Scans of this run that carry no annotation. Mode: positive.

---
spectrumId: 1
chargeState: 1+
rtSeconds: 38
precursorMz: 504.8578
mz: [138.0552,129.1023,126.0555,116.0707,111.0441,102.0552,97.0286,86.0967,85.0286,84.0446]
intensity: [77,78,83,94,96,67,100,92,83,93]

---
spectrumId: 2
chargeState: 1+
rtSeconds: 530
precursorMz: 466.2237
mz: [319.0974,217.0297,131.1068,103.0754]
intensity: [10,3,35,100]

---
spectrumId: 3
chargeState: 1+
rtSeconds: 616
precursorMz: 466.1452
mz: [434.2834,167.1075,154.1223,149.0596,121.1009,109.1013,107.0856,95.0857,93.0700,81.0704]
intensity: [100,55,64,86,69,60,84,91,80,53]

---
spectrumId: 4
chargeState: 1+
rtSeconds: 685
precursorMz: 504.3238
mz: [459.2661,403.2034,347.1408,291.0782]
intensity: [45,100,40,25]

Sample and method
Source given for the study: environmental samples
Acquired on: Q Exactive
Study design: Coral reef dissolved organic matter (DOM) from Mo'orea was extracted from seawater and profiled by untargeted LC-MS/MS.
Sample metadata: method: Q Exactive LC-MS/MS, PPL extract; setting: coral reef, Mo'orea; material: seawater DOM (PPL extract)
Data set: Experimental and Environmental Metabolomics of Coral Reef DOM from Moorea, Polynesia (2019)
